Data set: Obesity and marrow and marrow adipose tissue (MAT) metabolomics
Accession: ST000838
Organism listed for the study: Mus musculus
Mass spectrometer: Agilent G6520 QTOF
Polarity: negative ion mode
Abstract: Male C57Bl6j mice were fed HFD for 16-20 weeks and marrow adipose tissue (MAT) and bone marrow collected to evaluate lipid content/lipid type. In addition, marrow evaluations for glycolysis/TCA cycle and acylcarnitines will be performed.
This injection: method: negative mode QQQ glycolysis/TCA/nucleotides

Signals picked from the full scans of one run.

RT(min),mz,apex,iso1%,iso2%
0.89,312.907,1.3e3,-,-
1.27,585.343,1.1e3,-,-
1.52,258.921,1.4e3,-,-
1.65,154.947,2.0e3,-,-
1.65,274.052,2.0e3,-,-
1.65,345.090,1.9e3,-,-
1.65,287.912,1.2e3,-,-
1.67,325.020,3.6e3,23,44
1.67,292.892,1.9e3,24,-
1.67,339.035,1.4e3,32,-
1.67,310.901,1.4e3,-,-
1.67,529.289,1.3e3,-,-
1.70,487.283,3.8e3,38,-
1.70,503.269,2.1e3,-,-
1.70,470.254,1.7e3,-,-
1.70,336.899,1.3e3,-,-
1.70,258.923,1.2e3,-,-
1.72,461.268,3.1e3,29,-
1.72,134.894,2.5e3,-,-
1.72,268.902,1.4e3,-,-
1.73,162.839,2.8e3,-,-
1.73,488.279,1.3e3,-,-
1.77,199.806,1.2e3,-,-
1.78,195.811,2.0e3,-,-
1.82,197.808,2.5e3,-,-
1.83,443.180,1.2e3,-,-
1.85,541.245,2.0e3,-,-
1.85,639.310,1.2e3,-,-
1.87,585.270,1.8e3,-,-
1.87,569.254,1.6e3,-,-
1.87,539.249,1.4e3,-,-
1.87,441.185,1.4e3,-,-
1.87,497.220,1.4e3,-,-
1.87,445.208,1.3e3,-,-
1.87,561.260,1.3e3,-,-
1.88,617.271,2.3e3,-,-
1.88,485.212,2.2e3,-,-
1.88,559.252,2.1e3,30,-
1.88,599.273,1.8e3,-,-
1.88,455.186,1.6e3,-,-
1.88,505.262,1.6e3,43,-
1.88,659.300,1.5e3,44,-
1.88,673.318,1.4e3,37,99
1.88,511.236,1.3e3,-,-
1.88,467.211,1.3e3,-,-
1.88,373.186,1.3e3,-,-
1.88,473.228,1.3e3,-,-
1.88,633.284,1.2e3,-,-
1.88,553.250,1.2e3,37,-
1.90,601.270,2.4e3,31,52
1.90,493.234,2.0e3,-,-
1.90,527.239,2.0e3,-,-
1.90,483.212,2.0e3,-,-
1.90,559.247,1.9e3,-,-
1.90,545.237,1.7e3,-,-
1.90,657.301,1.6e3,-,-
1.90,433.223,1.5e3,-,-
1.90,555.251,1.5e3,36,-
1.90,565.284,1.5e3,28,-
1.90,613.284,1.4e3,-,-
1.90,595.288,1.4e3,36,106
1.90,671.312,1.4e3,-,-
1.90,443.186,1.4e3,-,-
1.90,537.255,1.3e3,-,-
1.90,641.301,1.3e3,37,91
1.90,481.215,1.3e3,-,-
1.90,571.255,1.2e3,-,-
1.90,731.340,1.2e3,42,-
1.90,591.267,1.2e3,-,-
1.90,619.281,1.1e3,-,-
1.90,639.320,1.1e3,-,-
1.92,543.236,3.0e3,-,-
1.92,284.268,2.3e3,-,-
1.92,501.217,2.2e3,-,-
1.92,557.244,1.9e3,-,-
1.92,469.196,1.9e3,-,-
1.92,575.250,1.8e3,-,-
1.92,447.223,1.6e3,-,-
1.92,523.252,1.5e3,-,-
1.92,569.262,1.4e3,-,-
1.92,521.255,1.4e3,-,-
1.92,453.193,1.3e3,-,-
1.92,431.213,1.3e3,-,-
1.92,691.308,1.3e3,-,-
1.92,587.266,1.3e3,-,-
1.92,451.216,1.2e3,-,-
1.92,649.296,1.2e3,-,-
1.92,579.295,1.2e3,-,-
1.93,499.211,2.1e3,-,-
1.93,59.014,2.0e3,-,-
1.93,389.184,1.9e3,-,-
1.93,615.284,1.9e3,-,-
1.93,425.166,1.7e3,-,-
1.93,439.182,1.5e3,42,-
1.93,433.212,1.4e3,-,-
1.93,631.284,1.4e3,46,-
1.93,113.061,1.3e3,-,-
1.93,581.284,1.3e3,-,-
1.93,108.996,1.3e3,-,-
1.93,619.273,1.2e3,-,-
1.93,655.316,1.2e3,-,-
1.93,155.072,1.2e3,-,-
1.93,407.189,1.2e3,-,-
1.93,477.236,1.2e3,-,-
1.93,391.195,1.1e3,-,-
1.95,411.114,5.6e3,-,-
2.03,427.133,3.2e3,-,-
2.12,245.044,4.9e4,10,34
2.12,101.024,1.5e3,-,-
2.13,411.109,1.3e4,-,-
2.13,119.035,5.6e3,-,-
2.15,209.067,7.9e3,11,-
2.15,287.055,1.2e3,-,-
2.15,89.024,1.2e3,-,-
2.23,413.107,4.7e3,20,-
2.23,412.112,2.6e3,-,-
2.31,158.057,1.3e3,-,-
2.41,421.228,1.0e4,20,8
2.45,375.133,2.0e3,-,-
2.46,255.090,1.6e3,-,-
2.53,339.201,2.5e3,24,-
2.58,265.149,1.8e3,-,-
2.60,325.185,6.5e3,22,8
2.63,248.973,1.1e4,5,-
2.63,281.250,1.7e3,-,-
2.65,311.170,7.5e3,22,-
2.71,297.154,3.0e3,-,-
2.81,283.265,2.7e4,20,3
2.86,281.249,5.6e3,22,-
2.86,208.935,1.2e3,-,-
2.88,251.097,2.0e3,-,-
2.88,269.249,1.2e3,-,-
2.93,255.234,1.9e4,20,-
3.09,428.131,2.2e3,-,-
3.11,447.135,1.3e3,-,-
3.14,427.128,1.3e4,-,-
3.14,134.047,3.4e3,-,-
3.14,429.129,1.4e3,-,-
3.16,426.131,3.3e3,-,-
3.16,227.202,1.5e3,-,-
3.44,391.019,3.1e3,-,-
3.44,313.041,1.9e3,14,-
3.44,199.170,1.6e3,-,-
3.44,248.045,1.6e3,-,-
3.44,249.034,1.5e3,-,-
3.51,207.071,1.2e3,-,-
3.56,293.177,1.4e3,-,-
3.79,249.031,1.2e3,-,-
3.84,281.249,2.8e3,-,-
3.91,128.035,4.2e3,12,-
3.91,279.233,1.5e3,-,-
3.94,116.071,1.2e3,-,-
3.97,172.957,1.5e3,-,-
4.02,289.127,1.2e3,-,-
4.02,279.231,1.2e3,-,-
4.06,175.043,2.1e3,-,-
4.37,232.925,3.6e3,-,-
4.40,210.931,1.5e3,-,-
4.42,286.912,3.4e3,-,-
4.42,288.909,1.4e3,-,-
4.50,249.034,1.5e3,-,-
4.54,208.935,2.8e3,-,-
5.93,284.267,1.3e3,-,-
6.03,256.237,1.2e3,-,-
6.63,128.035,2.3e3,-,-
6.64,247.041,2.0e3,-,-
6.64,286.911,1.7e3,-,-
6.66,208.934,1.8e3,-,-
6.68,249.034,1.4e3,-,-
7.40,437.087,6.3e3,22,-
8.53,279.233,1.1e3,-,-
9.79,247.041,6.4e3,-,-
9.79,268.801,4.8e3,-,-
9.79,270.798,3.1e3,-,-
9.79,266.805,2.8e3,-,-
9.79,119.035,2.2e3,-,-
9.79,444.675,1.4e3,-,-
9.81,92.928,3.5e3,-,-
9.81,152.884,2.2e3,-,-
9.81,150.886,2.0e3,-,-
9.81,94.925,2.0e3,-,-
9.81,256.237,1.3e3,-,-
9.84,249.975,1.8e3,-,-
9.86,250.835,1.3e3,-,-
9.88,141.017,3.2e3,-,-
9.91,207.070,1.7e3,-,-
9.97,198.892,1.4e3,-,-
10.01,258.848,1.7e3,-,-
10.01,116.972,1.7e3,-,-
10.14,256.852,1.7e3,-,-
10.24,284.267,1.4e3,-,-
10.51,258.847,1.2e3,-,-
10.57,195.051,1.9e3,-,-
10.72,249.974,1.4e3,-,-
11.07,234.923,1.2e3,-,-
11.37,268.801,1.5e3,-,-
11.45,233.924,1.2e3,-,-
11.52,288.910,1.9e3,-,-
11.75,292.892,1.4e3,-,-
11.98,249.975,1.8e3,-,-
12.11,325.020,2.8e3,23,51
12.23,247.042,5.0e3,-,-
12.46,274.053,1.2e3,-,-
12.51,256.237,1.4e3,-,-
12.56,160.842,2.9e3,-,-
12.56,134.896,1.5e3,-,-
12.56,234.923,1.2e3,-,-
12.63,274.053,1.3e3,-,-
12.64,195.810,1.2e3,-,-
12.68,327.019,1.4e3,-,-
12.81,162.839,2.9e3,-,-
12.84,234.923,1.6e3,-,-
12.93,233.925,1.4e3,-,-
12.94,232.925,7.6e3,-,-
13.03,310.903,1.3e3,-,-
13.06,364.890,1.4e3,-,-
13.08,286.913,4.8e3,-,-
13.09,208.935,3.1e3,17,-
13.12,288.910,2.3e3,-,-
13.12,197.808,1.6e3,-,-
13.14,210.932,1.6e3,-,-
13.14,292.893,1.4e3,-,-
13.14,284.268,1.3e3,-,-
13.14,195.811,1.3e3,-,-
13.24,128.035,2.9e3,-,-
13.26,194.906,1.5e3,-,-
13.32,778.021,2.5e3,31,78
13.34,619.996,3.1e3,-,-
13.39,721.065,7.8e3,-,-
13.44,720.062,2.8e4,-,-
13.44,598.013,3.8e3,-,-
13.46,722.060,1.1e4,24,-
13.46,662.103,5.9e3,-,-
13.46,578.013,2.4e3,-,-
13.47,562.037,1.4e4,22,-
13.47,541.262,2.0e3,-,-
13.49,540.056,4.4e5,18,4
13.49,993.660,1.5e3,91,-
13.51,600.012,1.4e3,-,-
13.51,544.052,1.4e3,38,-
13.52,736.036,3.3e3,29,43
13.52,663.105,2.0e3,-,-
13.52,621.994,1.3e3,-,-
13.54,558.066,1.3e3,29,-
13.77,211.001,1.2e4,6,-
13.79,268.960,2.2e3,-,-
13.79,281.249,1.7e3,-,-
14.17,662.103,8.1e3,26,-
14.17,256.237,1.3e3,-,-
14.48,287.913,1.2e3,-,-
14.52,310.902,1.6e3,-,-
14.58,501.268,1.2e3,-,-
14.60,489.279,1.2e3,33,-
14.62,234.923,2.5e3,-,-
14.68,197.808,2.1e3,-,-
14.78,268.902,1.3e3,-,-
14.97,325.019,2.2e3,-,-
14.97,199.805,1.3e3,-,-
15.06,59.014,1.4e3,-,-
15.06,348.873,1.2e3,-,-
15.08,248.973,7.6e4,-,-
15.08,540.055,1.7e4,18,5
15.08,160.842,4.1e3,-,-
15.08,247.042,3.0e3,-,-
15.10,720.062,3.2e3,30,36
15.25,720.063,2.8e3,-,-
15.25,249.975,2.6e3,-,-
15.26,162.839,4.2e3,-,-
15.38,720.063,1.7e3,-,-
15.38,164.836,1.5e3,-,-
15.48,281.249,1.2e3,-,-
15.56,540.055,8.6e3,25,-
15.88,540.055,5.7e3,18,-
15.94,195.811,1.9e3,-,-
15.94,268.902,1.4e3,-,-
15.99,309.103,3.2e3,21,-
15.99,233.925,2.6e3,-,-
16.03,370.870,1.3e3,-,-
16.06,503.277,1.4e3,-,-
16.24,346.876,1.4e3,-,-
16.32,540.055,3.8e3,-,-
16.34,59.014,1.8e3,-,-
16.39,366.888,1.7e3,-,-
16.41,463.268,1.2e3,-,-
16.51,540.056,2.8e3,23,-
16.64,396.865,1.1e3,43,-
16.69,370.869,1.2e3,-,-
16.71,488.283,1.3e3,-,-
16.72,336.899,2.0e3,-,-
16.72,315.043,1.4e3,-,-
16.91,329.031,1.9e3,-,-
16.91,370.871,1.4e3,-,-
16.92,288.910,4.4e3,-,-
16.92,310.903,2.5e3,-,-
16.92,258.922,2.0e3,22,-
16.92,268.904,1.3e3,-,-
16.94,286.913,8.3e3,-,-
16.94,59.014,1.3e3,-,-
16.95,364.890,3.2e3,-,-
16.95,292.892,3.0e3,-,-
16.97,232.925,1.4e4,-,-
16.97,208.935,5.0e3,-,-
16.97,210.932,2.4e3,-,-
16.97,503.277,1.7e3,-,-
16.99,281.248,1.2e3,-,-
16.99,188.982,1.2e3,-,-
17.00,312.907,1.3e3,-,-
17.02,287.913,1.5e3,-,-
17.02,211.055,1.2e3,-,-
17.07,187.098,1.4e3,-,-
17.09,180.992,1.3e3,-,-
17.12,233.925,1.9e3,-,-
17.12,287.912,1.2e3,-,-
17.14,696.109,3.0e3,30,-
17.19,586.096,1.7e3,28,-
17.22,117.019,2.1e4,-,-
17.22,73.030,1.5e3,-,-
17.29,540.053,1.2e3,-,-
17.34,118.023,1.3e3,-,-
17.35,235.992,1.9e3,-,-
17.37,137.028,6.5e3,-,-
17.37,289.019,2.1e3,-,-
17.39,133.014,1.2e5,5,1
17.39,275.022,6.0e4,10,3
17.39,115.004,3.2e4,5,-
17.39,274.026,1.5e4,-,-
17.39,236.988,7.7e3,-,-
17.39,279.035,6.3e3,-,-
17.39,308.993,6.0e3,17,-
17.39,119.022,2.0e3,-,-
17.39,278.038,1.9e3,-,-
17.40,71.014,5.5e3,-,-
17.40,386.970,3.2e3,-,-
17.42,392.943,1.3e3,-,-
17.44,788.175,1.9e3,-,-
17.44,585.075,1.8e3,-,-
17.44,349.023,1.8e3,-,-
17.45,696.142,2.7e3,36,-
17.47,314.966,3.8e3,19,-
17.47,313.969,1.2e3,-,-
17.49,679.100,2.1e3,-,-
17.54,806.134,1.5e4,34,8
17.54,678.098,9.0e3,-,-
17.54,291.084,2.7e3,12,-
17.54,558.064,1.8e3,31,-
17.55,784.151,2.8e5,32,8
17.55,664.118,4.8e4,28,6
17.55,391.571,1.6e4,39,-
17.55,680.113,1.1e4,26,-
17.55,528.054,2.4e3,31,-
17.55,686.101,2.3e3,29,-
17.55,822.107,2.0e3,35,-
17.55,255.089,1.9e3,-,-
17.60,792.137,3.3e3,33,-
17.60,808.137,1.2e3,35,33
17.63,388.966,6.4e3,20,18
17.63,387.970,1.8e3,-,-
17.63,682.123,1.3e3,22,-
17.63,281.249,1.2e3,-,-
17.65,310.990,2.1e3,-,-
17.65,696.110,2.1e3,31,-
17.65,466.944,1.3e3,-,-
17.67,207.015,1.8e4,9,2
17.67,103.004,4.7e3,-,-
17.67,59.014,2.1e3,-,-
17.68,223.047,1.4e3,-,-
17.68,160.842,1.3e3,-,-
17.70,462.944,3.3e3,18,-
17.70,444.935,2.5e3,24,29
17.72,384.968,6.3e3,20,17
17.72,138.980,5.7e3,-,-
17.72,286.970,5.2e3,9,44
17.73,229.012,7.2e4,6,2
17.73,96.969,1.3e4,-,-
17.73,270.968,5.8e3,10,-
17.73,306.990,5.1e3,13,9
17.73,481.013,3.2e3,17,-
17.75,459.031,3.5e4,12,-
17.75,482.976,3.0e3,22,-
17.75,115.003,1.7e3,-,-
17.77,314.973,1.3e3,-,-
17.78,423.008,3.1e3,-,-
17.78,429.020,2.5e3,-,-
17.80,249.975,1.7e3,-,-
17.82,401.026,2.8e4,10,-
17.82,424.972,3.7e3,-,-
17.82,371.014,1.4e3,-,-
17.82,392.953,1.1e3,-,-
17.85,365.002,4.1e3,10,-
17.85,230.968,1.7e3,-,-
17.87,171.006,1.2e5,4,2
17.87,343.021,3.5e4,8,-
17.87,212.963,6.3e3,10,-
17.87,366.968,4.9e3,-,-
17.87,489.042,4.4e3,16,-
17.87,455.097,4.3e3,25,-
17.87,78.959,2.0e3,-,-
17.87,192.988,1.6e3,-,-
17.87,426.934,1.5e3,-,-
17.87,334.950,1.4e3,-,-
